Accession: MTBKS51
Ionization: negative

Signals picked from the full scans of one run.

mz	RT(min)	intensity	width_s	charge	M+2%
244.957	0.71	9.0e1	3	-	-
516.899	0.72	1.0e3	4	-	-
402.919	0.72	9.8e2	4	1	39
174.957	0.72	6.9e2	6	-	-
500.922	0.72	6.6e2	4	-	-
518.900	0.72	5.9e2	4	1	28
517.902	0.72	5.6e2	4	-	-
274.962	0.72	5.6e2	5	-	-
502.921	0.72	5.3e2	3	1	-
273.965	0.72	5.2e2	5	-	-
386.943	0.72	5.0e2	4	-	-
630.881	0.72	4.6e2	4	-	-
501.923	0.72	4.2e2	4	-	-
776.818	0.72	3.9e2	4	1	70
548.854	0.72	3.7e2	4	1	25
632.879	0.72	3.4e2	3	-	-
631.883	0.72	3.1e2	4	-	-
289.944	0.72	2.9e2	5	-	-
290.943	0.72	2.8e2	4	-	-
388.943	0.72	2.6e2	4	-	-
387.945	0.72	2.4e2	4	-	-
906.775	0.72	2.4e2	3	1	63
874.818	0.72	2.3e2	3	1	105
744.859	0.72	1.9e2	4	-	-
633.874	0.72	1.8e2	3	-	-
616.897	0.72	1.7e2	3	1	-
1120.764	0.72	1.6e2	3	1	61
634.865	0.72	1.5e2	3	-	-
614.900	0.72	1.5e2	3	-	-
649.853	0.72	1.5e2	4	-	-
748.847	0.72	1.4e2	3	-	-
860.841	0.72	1.3e2	3	-	-
988.798	0.72	1.2e2	4	-	-
780.813	0.72	9.7e1	3	-	-
1118.761	0.72	9.6e1	3	1	-
1266.698	0.72	9.4e1	3	-	-
115.992	0.72	9.4e1	6	-	-
1364.703	0.72	8.6e1	3	1	-
1038.734	0.72	8.2e1	3	1	60
749.828	0.72	7.8e1	3	-	-
556.873	0.72	7.4e1	3	-	-
272.960	0.73	1.4e3	4	-	-
532.878	0.73	8.3e2	5	1	42
418.896	0.73	6.2e2	5	1	24
304.917	0.73	5.4e2	5	1	-
646.857	0.73	4.9e2	4	1	63
662.835	0.73	3.8e2	4	-	-
760.837	0.73	3.8e2	4	1	84
890.798	0.73	2.9e2	3	1	79
792.794	0.73	2.5e2	4	1	50
746.862	0.73	2.3e2	3	-	-
130.972	0.73	1.9e2	4	-	-
1020.756	0.73	1.7e2	3	1	-
764.827	0.73	1.6e2	3	-	-
1005.781	0.73	1.4e2	3	-	-
1136.741	0.73	1.4e2	3	-	-
146.963	0.73	1.3e2	6	-	-
1036.734	0.73	1.1e2	3	-	-
1135.750	0.73	1.1e2	3	-	-
650.850	0.73	1.1e2	3	-	-
922.749	0.73	1.0e2	3	1	67
1248.716	0.73	9.9e1	3	1	-
1251.716	0.73	9.7e1	3	-	-
1104.777	0.73	9.7e1	3	1	-
808.773	0.73	9.6e1	4	1	-
859.849	0.73	9.4e1	3	-	-
572.856	0.73	8.2e1	3	1	-
730.885	0.73	8.2e1	3	-	-
1023.763	0.73	7.6e1	3	-	-
664.832	0.74	1.9e2	3	-	-
678.813	0.74	1.6e2	4	1	-
990.805	0.74	1.5e2	3	-	-
1150.713	0.74	1.0e2	3	-	-
1234.749	0.74	8.6e1	3	-	-
564.836	0.74	8.2e1	3	-	-
114.990	0.74	3.8e2	6	-	-
116.990	0.74	8.5e1	6	-	-
275.964	0.75	1.4e2	3	-	-
158.978	0.77	1.2e3	6	1	20
326.905	0.77	9.7e2	2	1	32
258.921	0.77	3.6e2	3	-	-
244.944	0.77	3.1e2	2	-	-
242.942	0.78	1.2e3	3	-	-
410.867	0.78	7.5e2	2	1	35
426.845	0.78	3.1e2	2	-	-
342.883	0.78	2.7e2	2	-	-
914.640	0.78	1.8e2	2	-	-
510.807	0.78	1.7e2	2	-	-
846.656	0.78	1.6e2	3	-	-
1252.490	0.78	1.3e2	2	-	-
998.600	0.78	1.3e2	3	-	-
716.692	0.79	7.8e2	3	-	-
800.654	0.79	7.4e2	3	-	-
884.618	0.79	5.3e2	3	-	-
968.580	0.79	3.9e2	3	-	-
1052.542	0.79	3.4e2	3	-	-
364.874	0.79	1.9e2	3	-	-
532.795	0.79	1.7e2	2	-	-
448.835	0.79	1.6e2	3	-	-
616.757	0.79	1.6e2	2	-	-
868.649	0.79	1.3e2	3	-	-
296.885	0.79	1.5e3	3	-	-
380.847	0.79	1.3e3	3	-	-
548.768	0.79	1.0e3	3	-	-
464.807	0.79	9.3e2	3	-	-
632.730	0.79	8.2e2	3	-	-
212.924	0.79	5.6e2	3	-	-
802.654	0.79	5.0e2	3	-	-
550.769	0.79	4.9e2	3	-	-
634.731	0.79	4.6e2	2	-	-
718.691	0.79	4.6e2	3	-	-
382.847	0.79	4.3e2	3	-	-
886.619	0.79	4.3e2	2	-	-
298.886	0.79	4.3e2	3	-	-
466.807	0.79	3.8e2	3	-	-
970.584	0.79	3.4e2	3	-	-
1138.507	0.79	3.1e2	2	-	-
130.963	0.79	2.9e2	4	-	-
112.987	0.79	2.8e2	3	-	-
129.968	0.79	8.4e1	2	-	-
128.960	0.80	2.9e3	3	-	-
341.032	0.80	2.2e2	2	-	-
131.086	0.80	1.5e2	3	-	-
1012.727	0.80	1.1e2	2	-	-
1438.428	0.80	7.6e1	4	-	-
257.070	0.81	5.7e2	2	-	-
173.106	0.82	7.3e2	3	-	-
113.037	0.83	2.0e2	2	-	-
114.023	0.83	1.2e2	3	-	-
131.048	0.84	6.2e2	3	-	-
132.034	0.84	5.3e2	2	-	-
128.038	0.84	2.9e2	2	-	-
109.042	0.84	2.2e2	2	-	-
208.059	0.85	1.6e3	2	-	-
162.942	0.85	1.4e3	2	-	-
355.092	0.85	1.6e2	5	-	-
245.047	0.85	1.5e2	4	-	-
164.942	0.85	1.4e2	2	-	-
146.969	0.85	1.2e2	2	-	-
195.054	0.86	1.2e2	3	-	-
259.024	0.86	1.2e2	3	-	-
603.008	0.89	1.7e2	5	1	19
299.034	0.91	9.9e1	4	-	-
565.050	0.92	6.9e2	15	1	-
267.077	0.93	1.5e2	3	-	-
606.073	0.94	2.1e2	5	-	-
262.068	0.94	1.6e2	4	-	-
274.109	0.94	1.6e2	3	-	-
404.105	0.95	2.0e3	3	-	-
781.204	0.95	1.6e3	2	1	-
1161.272	0.95	9.5e2	2	1	30
683.228	0.95	9.4e2	2	1	-
379.087	0.95	6.1e2	3	-	-
566.157	0.95	5.8e2	2	1	-
440.091	0.95	5.8e2	2	-	-
601.137	0.95	5.7e2	3	1	-
643.175	0.95	5.5e2	3	1	-
819.154	0.95	5.0e2	3	1	-
1503.390	0.95	4.9e2	2	1	-
517.146	0.95	4.8e2	3	-	-
1123.324	0.95	4.4e2	2	-	-
422.031	0.95	4.3e2	2	-	-
242.082	0.95	3.9e2	3	-	-
405.114	0.95	3.5e2	2	-	-
378.091	0.95	2.8e2	3	-	-
746.225	0.95	2.8e2	2	-	-
1004.227	0.95	2.8e2	2	-	-
376.043	0.95	2.7e2	3	-	-
261.078	0.95	2.7e2	5	-	-
441.087	0.95	2.7e2	3	-	-
179.058	0.95	2.4e2	3	-	-
985.291	0.95	2.0e2	2	-	-
917.138	0.95	1.6e2	3	-	-
1005.255	0.95	1.6e2	4	-	-
539.140	0.95	1.5e2	3	-	-
622.152	0.95	1.5e2	3	-	-
503.167	0.95	1.4e2	4	-	-
603.168	0.95	1.4e2	2	-	-
1262.235	0.95	1.3e2	3	-	-
135.925	0.95	1.2e2	3	-	-
945.124	0.95	1.1e2	4	-	-
113.031	0.95	8.8e1	5	-	-
424.030	0.95	8.7e1	2	-	-
436.046	0.96	4.8e2	3	-	-
115.005	0.96	3.6e2	3	-	-
209.069	0.96	3.1e2	3	-	-
342.119	0.96	3.0e2	2	1	-
540.054	0.96	2.8e2	3	-	-
337.082	0.96	2.2e2	2	-	-
575.014	0.96	1.5e2	3	-	-
741.141	0.96	1.3e2	2	-	-
920.104	0.96	1.2e2	4	1	-
1297.213	0.96	8.9e1	2	-	-
653.074	0.96	7.3e1	3	-	-
341.110	0.96	1.3e3	4	-	-
175.027	0.96	7.3e2	4	1	-
955.088	0.96	9.6e1	3	-	-
133.016	1.00	1.4e2	9	-	-
232.890	1.02	7.8e1	7	-	-
603.005	1.03	9.2e1	7	-	-
